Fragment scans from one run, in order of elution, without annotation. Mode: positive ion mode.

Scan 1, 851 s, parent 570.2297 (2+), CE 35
(446.834,2) / (452.411,2) / (486.797,4) / (495.845,3) / (512.558,14) / (521.453,100) / (561.464,14)

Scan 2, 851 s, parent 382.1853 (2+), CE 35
(201.081,6) / (228.975,8) / (278.145,4) / (312.044,3) / (326.111,4) / (340.020,12) / (341.089,2) / (364.458,9) / (373.289,100) / (389.250,6) /
(406.282,16) / (407.393,5) / (468.243,2) / (535.324,26) / (536.395,5) / (596.372,7) / (597.502,3) / (616.321,9)

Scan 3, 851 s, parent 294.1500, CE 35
(120.030,2) / (146.999,9) / (259.108,3) / (276.165,100) / (277.106,28)

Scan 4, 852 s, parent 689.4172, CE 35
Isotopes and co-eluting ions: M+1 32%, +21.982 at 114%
(213.117,18) / (246.175,34) / (339.723,20) / (345.095,100) / (346.286,68) / (367.285,32) / (429.060,63) / (473.491,25) / (516.418,26) / (530.406,32) /
(540.436,64) / (543.143,29) / (558.407,55) / (625.185,23) / (627.431,23) / (635.165,17) / (672.572,39) / (673.266,60)

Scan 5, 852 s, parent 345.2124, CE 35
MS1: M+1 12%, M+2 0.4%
(133.047,16) / (185.030,12) / (213.002,100)

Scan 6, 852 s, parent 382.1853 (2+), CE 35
(201.097,7) / (229.031,9) / (278.132,4) / (312.122,3) / (326.354,4) / (340.057,11) / (364.481,12) / (373.322,100) / (374.444,2) / (389.217,6) /
(406.277,16) / (407.398,3) / (468.151,3) / (535.351,20) / (536.259,6) / (596.398,5) / (597.424,2) / (616.390,6)

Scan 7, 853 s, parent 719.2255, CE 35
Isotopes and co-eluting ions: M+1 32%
(276.140,10) / (328.208,7) / (345.372,4) / (346.211,10) / (367.273,3) / (443.171,6) / (444.229,4) / (474.209,48) / (572.173,11) / (589.477,3) /
(603.278,14) / (604.443,5) / (621.376,100) / (684.317,13) / (701.147,14) / (702.354,8)

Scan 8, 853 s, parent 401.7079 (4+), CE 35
(203.048,13) / (332.783,11) / (374.873,11) / (380.369,11) / (384.028,50) / (385.104,11) / (389.990,43) / (390.772,92) / (393.178,11) / (407.353,15) /
(446.753,21) / (468.306,42) / (492.005,45) / (498.569,100) / (504.346,16) / (534.030,57) / (551.075,10) / (559.475,12)

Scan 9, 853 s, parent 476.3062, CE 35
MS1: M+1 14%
(224.927,47) / (260.245,23) / (323.853,17) / (327.064,52) / (342.853,65) / (345.045,26) / (358.685,41) / (365.674,32) / (372.034,38) / (378.072,44) /
(379.720,28) / (425.368,46) / (430.227,23) / (431.024,100) / (446.432,87) / (447.729,37) / (458.336,74) / (467.150,46)

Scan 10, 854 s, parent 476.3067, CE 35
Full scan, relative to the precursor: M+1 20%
(216.083,18) / (310.220,42) / (318.721,90) / (342.250,30) / (342.979,32) / (343.873,22) / (389.205,40) / (411.053,36) / (426.743,59) / (427.382,19) /
(432.071,18) / (440.210,21) / (444.417,21) / (447.801,48) / (458.215,42) / (459.236,82) / (467.330,100) / (470.852,23)

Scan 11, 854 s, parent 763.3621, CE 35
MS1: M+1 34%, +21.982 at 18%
(468.167,17) / (485.350,20) / (486.365,15) / (519.460,30) / (520.409,14) / (535.422,10) / (596.498,26) / (597.505,26) / (599.460,23) / (600.394,11) /
(614.348,22) / (615.527,22) / (617.464,10) / (648.394,18) / (649.460,16) / (745.455,79) / (746.471,100) / (747.523,10)

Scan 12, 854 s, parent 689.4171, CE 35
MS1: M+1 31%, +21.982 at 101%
(212.935,5) / (245.068,4) / (345.179,100) / (346.286,18) / (379.199,4) / (401.380,6) / (429.168,13) / (445.183,9) / (473.490,6) / (516.490,5) /
(530.321,4) / (540.468,9) / (558.357,28) / (574.302,5) / (592.323,4) / (671.513,13) / (672.469,10) / (673.414,9)

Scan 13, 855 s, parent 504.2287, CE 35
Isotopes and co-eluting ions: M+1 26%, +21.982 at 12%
(147.056,14) / (244.963,32) / (246.000,15) / (260.147,100) / (261.223,62) / (331.254,6) / (358.071,90) / (359.150,83) / (374.130,7) / (377.900,5) /
(389.199,16) / (399.366,10) / (408.680,28) / (409.399,8) / (469.122,13) / (486.243,18) / (487.305,70) / (496.318,11)

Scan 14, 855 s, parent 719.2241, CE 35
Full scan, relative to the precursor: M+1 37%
(276.131,8) / (328.248,5) / (346.208,8) / (444.290,5) / (456.459,3) / (474.191,51) / (572.184,17) / (586.439,5) / (589.360,9) / (603.306,17) /
(604.425,5) / (621.344,100) / (628.758,4) / (646.116,4) / (684.343,9) / (701.367,16) / (702.355,8) / (707.227,4)

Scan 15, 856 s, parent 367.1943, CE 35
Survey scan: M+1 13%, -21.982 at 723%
(154.985,7) / (350.219,100)

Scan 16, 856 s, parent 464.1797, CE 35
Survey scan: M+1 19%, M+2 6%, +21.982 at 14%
(221.120,2) / (226.091,8) / (227.076,5) / (244.035,71) / (286.890,3) / (297.061,12) / (315.143,100) / (429.175,5) / (446.121,21) / (447.310,36)

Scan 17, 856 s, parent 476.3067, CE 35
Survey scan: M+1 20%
(214.867,22) / (244.183,45) / (260.140,28) / (292.258,25) / (342.223,58) / (345.215,85) / (347.193,28) / (359.755,46) / (379.015,34) / (379.666,30) /
(386.042,26) / (387.465,23) / (419.309,29) / (426.725,100) / (431.683,31) / (440.303,28) / (458.148,76) / (467.534,44)

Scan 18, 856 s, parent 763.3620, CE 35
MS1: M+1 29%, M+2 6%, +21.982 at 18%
(389.241,9) / (468.398,9) / (485.347,21) / (486.271,11) / (519.402,25) / (520.381,11) / (535.324,11) / (596.435,24) / (597.519,9) / (599.416,18) /
(614.416,27) / (615.376,12) / (616.509,19) / (617.452,10) / (648.360,19) / (649.390,9) / (745.400,100) / (746.369,86)

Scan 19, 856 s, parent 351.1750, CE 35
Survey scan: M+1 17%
(131.939,5) / (133.018,2) / (220.043,100) / (231.029,2) / (246.991,4) / (260.882,3) / (261.712,3) / (279.223,17) / (287.271,17) / (290.945,5) /
(301.346,2) / (315.153,3) / (333.174,12) / (334.201,3) / (338.984,7) / (343.109,2)

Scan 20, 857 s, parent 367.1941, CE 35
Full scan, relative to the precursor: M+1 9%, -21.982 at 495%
(155.061,6) / (350.204,100)

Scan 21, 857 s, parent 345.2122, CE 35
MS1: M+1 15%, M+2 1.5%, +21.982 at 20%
(132.956,25) / (133.936,7) / (185.117,11) / (186.024,10) / (213.054,80) / (214.066,100) / (328.258,3)

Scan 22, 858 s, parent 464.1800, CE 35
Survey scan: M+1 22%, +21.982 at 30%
(209.033,2) / (226.012,6) / (227.100,6) / (244.021,75) / (286.886,4) / (297.085,10) / (298.143,3) / (315.058,100) / (418.124,2) / (428.047,3) /
(429.289,4) / (446.103,22) / (447.327,42)

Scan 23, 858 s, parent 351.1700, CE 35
(198.171,3) / (220.062,100) / (237.831,4) / (278.312,4) / (290.938,3) / (301.963,5) / (305.117,3) / (315.224,5) / (332.940,5) / (334.326,7) /
(335.937,3)

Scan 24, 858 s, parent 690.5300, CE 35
(213.111,13) / (345.206,100) / (346.231,83) / (379.287,17) / (401.337,14) / (429.190,27) / (474.294,9) / (498.056,8) / (516.445,12) / (540.187,41) /
(558.297,57) / (574.375,14) / (592.294,14) / (627.542,7) / (641.038,8) / (654.480,12) / (672.435,36) / (673.608,14)

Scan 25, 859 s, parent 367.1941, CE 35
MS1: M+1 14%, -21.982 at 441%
(155.060,7) / (350.248,100)

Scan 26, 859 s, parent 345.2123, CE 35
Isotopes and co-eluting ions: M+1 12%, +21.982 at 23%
(132.996,22) / (134.041,7) / (185.068,12) / (186.096,13) / (213.048,100) / (214.042,81) / (246.117,3) / (328.251,3)

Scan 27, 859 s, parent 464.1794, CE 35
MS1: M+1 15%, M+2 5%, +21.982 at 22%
(225.998,6) / (227.067,7) / (244.030,67) / (286.835,3) / (297.185,14) / (315.081,100) / (350.349,3) / (428.033,2) / (429.138,6) / (446.152,25) /
(447.277,70)

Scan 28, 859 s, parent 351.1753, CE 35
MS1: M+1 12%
(154.978,5) / (219.932,100) / (221.979,3) / (262.128,3) / (279.106,2) / (280.268,5) / (304.828,2) / (315.074,5) / (333.163,15) / (334.180,2)

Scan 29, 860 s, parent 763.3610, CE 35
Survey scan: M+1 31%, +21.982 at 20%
(468.339,11) / (485.343,15) / (486.396,17) / (519.446,23) / (520.464,11) / (535.309,14) / (596.370,21) / (597.396,18) / (599.534,17) / (614.419,14) /
(615.481,16) / (616.315,14) / (617.391,12) / (648.425,13) / (649.470,16) / (728.408,10) / (745.402,69) / (746.393,100)

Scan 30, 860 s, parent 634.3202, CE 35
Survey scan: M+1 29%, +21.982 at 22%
(260.127,12) / (261.117,9) / (278.171,12) / (339.331,11) / (357.295,12) / (389.322,5) / (406.200,37) / (467.327,22) / (468.249,19) / (485.340,100) /
(503.228,3) / (511.346,3) / (519.293,44) / (529.220,8) / (598.134,6) / (599.489,15) / (616.343,18) / (617.426,29)

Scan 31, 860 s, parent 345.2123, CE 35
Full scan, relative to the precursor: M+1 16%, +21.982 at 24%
(132.998,25) / (133.982,6) / (185.018,13) / (186.066,10) / (213.047,100) / (213.998,78) / (327.209,2) / (328.213,4)

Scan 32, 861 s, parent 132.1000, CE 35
(85.907,100)

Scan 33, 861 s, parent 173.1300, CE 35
(86.083,2) / (111.917,8) / (126.931,12) / (128.082,7) / (131.843,100) / (142.956,10) / (144.995,19) / (155.000,4) / (156.111,11) / (163.892,19)

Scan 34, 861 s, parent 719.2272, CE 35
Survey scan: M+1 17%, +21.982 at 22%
(276.156,10) / (328.227,7) / (346.173,9) / (443.197,4) / (444.171,6) / (456.839,3) / (474.197,53) / (544.465,7) / (572.238,9) / (580.367,4) /
(603.234,13) / (604.227,6) / (621.359,100) / (645.739,6) / (684.230,22) / (687.315,5) / (701.212,20) / (702.092,9)

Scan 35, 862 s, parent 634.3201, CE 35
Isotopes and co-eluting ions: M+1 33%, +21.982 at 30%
(260.148,15) / (261.107,8) / (278.166,15) / (339.361,8) / (357.220,14) / (370.358,5) / (406.288,36) / (428.379,7) / (467.439,26) / (468.440,13) /
(485.430,100) / (519.401,49) / (529.347,9) / (590.556,5) / (598.398,8) / (599.476,11) / (616.574,10) / (617.492,28)

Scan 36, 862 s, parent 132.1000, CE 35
(85.996,100)

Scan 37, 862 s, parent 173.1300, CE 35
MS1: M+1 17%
(69.944,4) / (125.035,13) / (126.849,25) / (128.080,5) / (131.873,100) / (136.866,2) / (145.019,3) / (150.038,8) / (154.985,15) / (156.084,9)

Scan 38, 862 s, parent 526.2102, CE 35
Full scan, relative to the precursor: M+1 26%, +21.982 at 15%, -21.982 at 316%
(168.933,4) / (267.161,4) / (282.192,94) / (347.162,2) / (352.085,4) / (365.361,3) / (380.246,17) / (393.276,3) / (394.158,8) / (398.246,9) /
(411.249,100) / (467.365,3) / (481.253,4) / (508.225,8) / (509.275,61)

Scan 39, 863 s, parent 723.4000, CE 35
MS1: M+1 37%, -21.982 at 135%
(367.372,15) / (379.343,100) / (531.317,6) / (607.863,8) / (625.254,12) / (632.215,5) / (640.866,10) / (641.950,8) / (658.429,24) / (659.175,25) /
(664.811,44) / (665.636,6) / (672.704,6) / (678.604,24) / (679.286,29) / (682.558,6) / (707.871,4) / (711.344,19)

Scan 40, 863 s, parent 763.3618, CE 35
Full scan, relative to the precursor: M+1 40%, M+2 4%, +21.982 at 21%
(389.349,5) / (406.213,4) / (450.403,5) / (467.433,7) / (468.321,6) / (485.388,22) / (519.463,18) / (535.357,12) / (596.472,25) / (598.442,5) /
(599.448,12) / (614.397,21) / (616.409,16) / (648.325,15) / (665.246,11) / (728.435,5) / (745.406,100) / (746.457,12)

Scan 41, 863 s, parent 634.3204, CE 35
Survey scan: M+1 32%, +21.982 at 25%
(260.136,13) / (261.176,6) / (278.037,13) / (339.251,7) / (357.284,20) / (370.299,4) / (406.269,32) / (428.188,3) / (449.507,2) / (467.337,24) /
(468.330,17) / (485.371,100) / (519.461,57) / (529.250,8) / (598.417,8) / (599.349,16) / (616.312,13) / (617.433,21)

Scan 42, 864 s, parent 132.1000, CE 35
(85.906,100)

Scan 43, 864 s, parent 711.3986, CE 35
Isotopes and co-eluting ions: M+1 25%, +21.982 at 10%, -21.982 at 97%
(350.341,19) / (353.959,6) / (367.219,100) / (379.251,4) / (401.172,3) / (469.239,5) / (509.518,4) / (519.022,4) / (549.460,4) / (579.426,7) /
(582.319,6) / (609.327,4) / (613.385,12) / (661.803,4) / (667.330,7) / (675.151,4) / (692.526,5) / (693.485,11)

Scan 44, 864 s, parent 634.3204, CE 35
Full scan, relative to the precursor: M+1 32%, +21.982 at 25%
(260.174,19) / (261.103,12) / (278.112,16) / (339.395,8) / (357.288,19) / (406.237,34) / (407.442,10) / (467.409,23) / (468.442,28) / (485.372,100) /
(486.450,63) / (519.363,44) / (520.454,36) / (529.309,8) / (599.332,11) / (600.411,9) / (617.364,32) / (618.443,19)

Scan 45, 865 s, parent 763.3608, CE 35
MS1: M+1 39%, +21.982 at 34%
(278.121,6) / (389.324,5) / (406.412,7) / (467.544,11) / (468.409,5) / (485.438,21) / (519.399,24) / (535.370,11) / (578.534,5) / (596.382,27) /
(599.442,14) / (614.515,21) / (616.381,22) / (648.431,19) / (665.264,14) / (728.478,5) / (745.371,100) / (746.459,12)

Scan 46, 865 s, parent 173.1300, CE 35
(90.039,11) / (95.001,5) / (98.971,8) / (116.135,6) / (117.005,6) / (126.989,100) / (129.133,10) / (142.185,10) / (143.033,35) / (145.053,50) /
(146.147,7) / (155.180,42) / (156.072,59) / (156.921,7)

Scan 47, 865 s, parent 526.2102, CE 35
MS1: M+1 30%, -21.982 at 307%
(169.086,3) / (267.203,4) / (282.148,100) / (286.254,2) / (352.225,3) / (365.216,3) / (380.247,13) / (393.216,6) / (394.284,6) / (398.326,8) /
(411.227,80) / (467.378,4) / (481.233,3) / (491.257,2) / (508.348,5) / (509.338,48)

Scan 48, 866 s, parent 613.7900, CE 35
(389.084,26) / (421.306,54) / (437.963,16) / (459.449,14) / (482.101,100) / (483.138,31) / (515.403,17) / (523.956,18) / (555.187,17) / (563.172,20) /
(563.914,25) / (565.441,25) / (569.348,71) / (579.971,16) / (587.466,35) / (594.867,42) / (596.303,29) / (597.301,44)

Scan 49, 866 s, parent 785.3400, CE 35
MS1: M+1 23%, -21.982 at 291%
(339.264,3) / (410.337,6) / (523.393,4) / (537.368,4) / (541.493,78) / (562.432,8) / (565.258,15) / (583.313,65) / (593.166,4) / (610.400,7) /
(636.236,4) / (638.421,9) / (654.469,19) / (656.459,36) / (670.446,100) / (687.247,9) / (767.521,68) / (768.500,21)

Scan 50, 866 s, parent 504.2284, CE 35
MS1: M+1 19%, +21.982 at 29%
(147.082,11) / (243.046,3) / (245.051,32) / (260.138,61) / (329.923,11) / (340.153,3) / (358.158,100) / (468.278,6) / (469.286,5) / (486.205,37) /
(487.351,3)

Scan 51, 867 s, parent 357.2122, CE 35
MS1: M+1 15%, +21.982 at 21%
(129.959,8) / (146.999,22) / (183.011,10) / (211.044,42) / (244.123,100) / (339.131,2) / (340.231,8)

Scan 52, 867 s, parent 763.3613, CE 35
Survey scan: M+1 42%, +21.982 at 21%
(242.142,3) / (358.117,4) / (388.296,5) / (389.236,4) / (467.326,4) / (468.371,9) / (485.335,25) / (519.349,24) / (535.362,14) / (596.497,24) /
(599.472,17) / (614.417,18) / (616.437,15) / (648.483,17) / (665.292,12) / (728.014,8) / (745.451,100) / (746.355,17)

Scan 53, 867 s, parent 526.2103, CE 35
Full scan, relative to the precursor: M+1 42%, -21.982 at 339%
(169.029,3) / (267.133,6) / (282.179,100) / (352.179,5) / (380.109,16) / (393.215,4) / (394.244,10) / (395.133,3) / (398.415,10) / (411.260,96) /
(467.153,3) / (481.260,6) / (508.394,9) / (509.351,59)

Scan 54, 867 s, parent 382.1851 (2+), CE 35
(147.999,5) / (201.087,16) / (229.033,16) / (278.224,5) / (312.251,4) / (326.090,3) / (340.070,14) / (349.362,4) / (364.089,7) / (364.701,4) /
(373.237,100) / (389.339,8) / (406.357,27) / (468.151,4) / (535.414,51) / (596.388,13) / (616.340,16) / (617.512,3)

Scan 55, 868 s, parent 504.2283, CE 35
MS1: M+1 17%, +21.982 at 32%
(146.974,16) / (243.107,5) / (245.074,32) / (260.130,67) / (313.111,2) / (329.978,6) / (358.109,100) / (468.213,6) / (469.300,7) / (486.192,35) /
(487.258,4)

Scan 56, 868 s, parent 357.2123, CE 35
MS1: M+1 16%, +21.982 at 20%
(129.948,10) / (147.039,21) / (183.071,11) / (211.029,42) / (244.134,100) / (340.248,9)

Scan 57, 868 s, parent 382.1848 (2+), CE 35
(148.114,4) / (201.152,13) / (228.955,11) / (278.210,6) / (312.103,4) / (326.054,3) / (340.088,22) / (348.945,4) / (358.279,3) / (364.206,5) /
(364.840,9) / (373.267,100) / (389.345,9) / (406.240,27) / (468.348,4) / (535.330,44) / (596.375,12) / (616.367,20)

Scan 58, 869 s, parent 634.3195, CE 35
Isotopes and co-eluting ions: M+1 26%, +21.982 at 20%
(260.087,17) / (261.097,12) / (278.241,20) / (339.191,8) / (357.200,19) / (406.279,30) / (407.288,16) / (467.440,24) / (468.396,23) / (469.298,7) /
(485.404,100) / (486.366,45) / (519.343,44) / (520.432,27) / (599.366,8) / (616.335,11) / (617.391,31) / (618.439,18)

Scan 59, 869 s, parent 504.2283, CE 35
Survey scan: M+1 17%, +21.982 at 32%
(147.014,14) / (148.107,9) / (245.089,24) / (246.130,19) / (260.181,74) / (261.232,44) / (286.011,6) / (329.925,6) / (330.946,6) / (358.103,100) /
(359.164,61) / (374.150,8) / (376.122,6) / (408.888,10) / (469.291,10) / (470.203,9) / (486.179,31) / (487.239,46)

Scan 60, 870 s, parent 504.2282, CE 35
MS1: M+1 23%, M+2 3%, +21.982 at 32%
(146.929,14) / (243.140,5) / (244.996,30) / (260.139,67) / (329.860,6) / (340.221,3) / (358.077,100) / (406.073,2) / (468.245,7) / (469.322,6) /
(486.237,36) / (487.183,6)

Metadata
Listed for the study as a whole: food metagenome, blank sample
Acquired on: LTQ-FT (Thermo Fisher Scientific)
Sample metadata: food: Cheeses (processed); organism: food metagenome
Project: Untargeted metabolome analysis of foods using LC-MS (1)
